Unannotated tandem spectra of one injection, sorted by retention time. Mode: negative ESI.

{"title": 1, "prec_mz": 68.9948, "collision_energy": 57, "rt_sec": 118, "msms": {"63.157": 4,"68.995": 100}}

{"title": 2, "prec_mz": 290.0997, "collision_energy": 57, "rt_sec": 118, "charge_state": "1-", "msms": {"61.987": 100,"80.964": 64,"157.132": 9,"183.794": 7,"191.815": 10,"206.996": 22,"227.103": 10}}

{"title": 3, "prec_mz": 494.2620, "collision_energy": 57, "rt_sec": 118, "msms": {"67.023": 19,"82.876": 19,"217.170": 22,"237.806": 19,"377.116": 20,"443.967": 24,"494.263": 100}}

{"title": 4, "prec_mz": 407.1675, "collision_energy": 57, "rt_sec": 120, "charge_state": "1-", "msms": {"50.982": 29,"117.929": 29,"130.842": 31,"183.115": 43,"220.747": 32,"227.103": 100,"284.092": 33}}

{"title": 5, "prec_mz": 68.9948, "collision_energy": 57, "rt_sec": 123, "msms": {"68.995": 100,"69.254": 4}}

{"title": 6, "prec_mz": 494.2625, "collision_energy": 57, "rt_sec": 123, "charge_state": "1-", "msms": {"119.114": 21,"124.845": 22,"171.950": 22,"494.262": 100}}

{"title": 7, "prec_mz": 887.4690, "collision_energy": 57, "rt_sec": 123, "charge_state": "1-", "msms": {"277.903": 93,"430.188": 99,"502.773": 100,"723.852": 98}}

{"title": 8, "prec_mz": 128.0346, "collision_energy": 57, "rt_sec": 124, "msms": {"128.035": 100}}

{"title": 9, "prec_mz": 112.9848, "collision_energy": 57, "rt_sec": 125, "msms": {"68.995": 100,"112.985": 3}}

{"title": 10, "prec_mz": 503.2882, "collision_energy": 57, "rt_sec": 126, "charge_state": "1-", "msms": {"159.895": 13,"227.140": 15,"436.179": 14,"503.290": 100}}

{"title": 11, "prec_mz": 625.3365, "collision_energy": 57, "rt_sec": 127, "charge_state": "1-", "msms": {"167.183": 25,"220.080": 25,"316.667": 25,"388.855": 28,"542.601": 27,"625.336": 100}}

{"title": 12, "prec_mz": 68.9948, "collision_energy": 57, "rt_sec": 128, "msms": {"57.579": 5,"68.995": 100}}

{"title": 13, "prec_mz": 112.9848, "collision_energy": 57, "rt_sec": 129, "msms": {"68.995": 100,"112.985": 4}}

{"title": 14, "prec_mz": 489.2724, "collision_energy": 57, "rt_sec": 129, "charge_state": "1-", "msms": {"183.151": 27,"227.140": 29,"351.937": 14,"489.275": 100}}

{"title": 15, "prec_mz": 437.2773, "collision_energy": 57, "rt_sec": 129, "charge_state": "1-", "msms": {"114.055": 41,"164.859": 33,"187.127": 31,"382.746": 28,"437.278": 100}}

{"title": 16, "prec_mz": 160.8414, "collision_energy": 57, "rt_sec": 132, "msms": {"160.810": 2,"160.841": 100,"160.867": 1,"160.884": 1}}

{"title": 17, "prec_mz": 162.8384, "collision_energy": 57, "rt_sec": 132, "msms": {"162.794": 1,"162.807": 1,"162.813": 1,"162.839": 100,"162.874": 2}}

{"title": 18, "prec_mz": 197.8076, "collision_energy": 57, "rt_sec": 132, "msms": {"160.842": 37,"162.806": 2,"162.839": 100,"162.878": 2,"197.808": 67}}

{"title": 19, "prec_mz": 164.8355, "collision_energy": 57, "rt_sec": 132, "msms": {"164.803": 1,"164.810": 1,"164.836": 100,"164.875": 2}}

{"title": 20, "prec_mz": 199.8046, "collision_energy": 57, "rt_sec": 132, "msms": {"162.803": 2,"162.838": 76,"164.801": 2,"164.836": 76,"197.822": 1,"199.805": 100}}

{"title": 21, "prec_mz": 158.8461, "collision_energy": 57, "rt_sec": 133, "msms": {"158.800": 1,"158.815": 2,"158.846": 100,"158.886": 2}}

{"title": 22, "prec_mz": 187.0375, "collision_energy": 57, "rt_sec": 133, "msms": {"84.008": 49,"88.039": 97,"98.023": 48,"109.125": 51,"115.087": 100,"151.044": 62}}

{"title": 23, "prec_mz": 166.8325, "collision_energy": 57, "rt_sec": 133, "msms": {"51.074": 1,"95.873": 1,"166.833": 100}}

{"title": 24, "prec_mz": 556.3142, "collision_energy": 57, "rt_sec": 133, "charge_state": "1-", "msms": {"55.365": 17,"57.666": 17,"58.798": 20,"113.829": 18,"127.281": 19,"134.380": 16,"146.738": 16,"158.239": 16,"206.757": 22,"229.384": 20,"324.583": 20,"556.316": 100}}

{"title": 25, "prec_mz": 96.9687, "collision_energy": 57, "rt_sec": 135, "msms": {"78.958": 100,"96.969": 12}}

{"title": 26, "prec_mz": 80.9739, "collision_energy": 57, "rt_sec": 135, "msms": {"56.984": 100,"57.672": 97,"72.000": 100}}

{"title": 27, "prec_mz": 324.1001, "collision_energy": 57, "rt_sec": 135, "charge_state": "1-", "msms": {"61.070": 78,"83.984": 91,"107.002": 83,"188.145": 85,"229.844": 96,"274.263": 86,"288.124": 100}}

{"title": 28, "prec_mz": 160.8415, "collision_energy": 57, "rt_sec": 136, "msms": {"160.800": 2,"160.842": 100,"160.874": 2}}

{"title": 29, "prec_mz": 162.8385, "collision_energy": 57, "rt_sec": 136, "msms": {"162.796": 2,"162.839": 100,"162.872": 2}}

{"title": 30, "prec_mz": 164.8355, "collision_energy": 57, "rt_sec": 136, "msms": {"155.079": 1,"164.836": 100}}

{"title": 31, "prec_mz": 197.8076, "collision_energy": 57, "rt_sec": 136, "msms": {"160.842": 39,"162.799": 2,"162.839": 100,"197.808": 85}}

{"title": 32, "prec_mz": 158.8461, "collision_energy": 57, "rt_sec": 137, "msms": {"55.937": 3,"115.040": 3,"148.436": 4,"158.846": 100}}

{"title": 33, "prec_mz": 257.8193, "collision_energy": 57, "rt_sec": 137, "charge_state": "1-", "msms": {"67.653": 88,"114.747": 100}}

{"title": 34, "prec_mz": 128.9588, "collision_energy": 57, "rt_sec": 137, "msms": {"72.663": 80,"83.326": 100,"90.149": 85}}

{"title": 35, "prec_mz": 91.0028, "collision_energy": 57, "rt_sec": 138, "msms": {"69.945": 100}}

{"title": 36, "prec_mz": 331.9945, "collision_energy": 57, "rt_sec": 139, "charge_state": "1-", "msms": {"51.783": 12,"87.288": 11,"98.734": 10,"147.045": 29,"164.071": 100,"248.033": 18,"302.562": 20}}

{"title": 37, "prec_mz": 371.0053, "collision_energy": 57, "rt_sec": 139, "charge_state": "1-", "msms": {"54.618": 45,"65.213": 38,"65.458": 38,"118.930": 100,"134.802": 50,"144.224": 46,"169.373": 48,"203.081": 77,"241.038": 81}}

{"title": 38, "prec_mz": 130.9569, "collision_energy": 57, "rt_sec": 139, "msms": {"52.229": 100,"55.298": 82}}

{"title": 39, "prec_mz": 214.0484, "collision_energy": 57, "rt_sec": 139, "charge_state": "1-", "msms": {"113.035": 4,"125.035": 4,"130.063": 2,"130.087": 100,"130.116": 2,"184.072": 8}}

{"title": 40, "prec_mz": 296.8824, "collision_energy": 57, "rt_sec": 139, "msms": {"79.774": 4,"86.218": 3,"101.200": 3,"128.959": 100,"235.992": 3}}

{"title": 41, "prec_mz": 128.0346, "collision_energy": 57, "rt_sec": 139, "msms": {"67.810": 8,"128.035": 100}}

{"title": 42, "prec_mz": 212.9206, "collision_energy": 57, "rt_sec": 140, "msms": {"54.182": 15,"57.329": 15,"75.816": 25,"110.009": 16,"128.959": 100,"156.299": 16,"165.386": 17,"193.954": 16}}

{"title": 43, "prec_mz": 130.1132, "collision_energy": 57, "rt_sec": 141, "msms": {"66.054": 52,"89.123": 54,"130.114": 100}}

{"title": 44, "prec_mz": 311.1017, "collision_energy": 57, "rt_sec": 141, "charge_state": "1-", "msms": {"172.891": 11,"185.161": 11,"207.140": 12,"227.140": 100}}

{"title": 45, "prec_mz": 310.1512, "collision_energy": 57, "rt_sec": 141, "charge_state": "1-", "msms": {"59.013": 32,"64.914": 27,"71.013": 54,"89.024": 100,"112.050": 34,"159.919": 31,"179.056": 57,"226.129": 35,"303.285": 31}}

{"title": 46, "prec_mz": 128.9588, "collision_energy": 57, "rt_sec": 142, "msms": {"52.555": 80,"53.613": 100,"57.485": 94,"64.202": 90,"113.779": 92}}

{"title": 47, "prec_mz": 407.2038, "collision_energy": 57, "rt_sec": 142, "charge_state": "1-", "msms": {"73.778": 8,"76.704": 7,"122.827": 8,"183.150": 11,"227.140": 100,"355.692": 9}}

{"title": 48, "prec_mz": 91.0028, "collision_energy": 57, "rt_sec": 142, "msms": {"63.092": 84,"64.800": 100,"70.987": 84}}

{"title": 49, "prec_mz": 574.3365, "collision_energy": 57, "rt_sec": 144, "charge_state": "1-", "msms": {"114.055": 47,"183.180": 37,"339.084": 32,"346.664": 36,"432.852": 37,"574.334": 100}}

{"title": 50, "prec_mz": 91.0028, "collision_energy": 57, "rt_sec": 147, "msms": {"51.967": 89,"54.911": 83,"57.891": 82,"58.958": 88,"59.022": 78,"62.935": 88,"65.006": 88,"73.092": 94,"78.057": 75,"81.011": 80,"82.111": 80,"84.048": 100,"87.990": 93,"89.017": 86}}

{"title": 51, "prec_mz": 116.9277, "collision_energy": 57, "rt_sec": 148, "msms": {"65.031": 1,"73.028": 4,"75.070": 1,"96.111": 1,"99.904": 2,"99.925": 76,"100.925": 1,"116.928": 100}}

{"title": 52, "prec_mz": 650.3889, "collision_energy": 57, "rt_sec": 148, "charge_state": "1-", "msms": {"113.071": 11,"180.114": 26,"272.807": 12,"650.387": 100}}

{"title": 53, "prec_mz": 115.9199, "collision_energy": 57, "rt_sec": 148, "msms": {"54.333": 2,"62.676": 3,"96.422": 2,"99.925": 88,"115.920": 100}}

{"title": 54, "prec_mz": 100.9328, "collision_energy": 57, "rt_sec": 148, "msms": {"89.092": 16,"100.933": 100}}

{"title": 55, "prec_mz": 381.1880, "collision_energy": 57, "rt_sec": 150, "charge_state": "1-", "msms": {"69.809": 6,"149.530": 6,"157.134": 10,"201.124": 100,"220.033": 6}}

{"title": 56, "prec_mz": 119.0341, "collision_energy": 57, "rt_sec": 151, "msms": {"58.970": 18,"71.013": 34,"73.029": 39,"85.002": 20,"119.034": 100}}

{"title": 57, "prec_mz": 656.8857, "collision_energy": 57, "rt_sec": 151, "msms": {"112.985": 100,"134.888": 49,"135.313": 49,"154.730": 67,"293.937": 46}}

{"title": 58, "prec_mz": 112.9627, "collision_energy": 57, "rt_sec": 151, "msms": {"50.516": 28,"52.249": 31,"57.331": 34,"68.995": 100,"84.813": 32}}

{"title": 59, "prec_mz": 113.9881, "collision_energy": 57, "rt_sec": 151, "msms": {"53.768": 38,"63.722": 40,"70.629": 47,"77.580": 39,"97.930": 100,"100.051": 42}}

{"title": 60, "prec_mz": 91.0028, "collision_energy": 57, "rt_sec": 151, "msms": {"51.270": 100,"59.573": 98,"60.605": 94,"63.437": 98}}

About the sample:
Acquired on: Thermo Q Exactive HF hybrid Orbitrap
Sample: material: bacterial growth medium; dose: 20 µM; medium: Brain Heart Infusion; run type: medium control; treatment: Mirtazapine
Project: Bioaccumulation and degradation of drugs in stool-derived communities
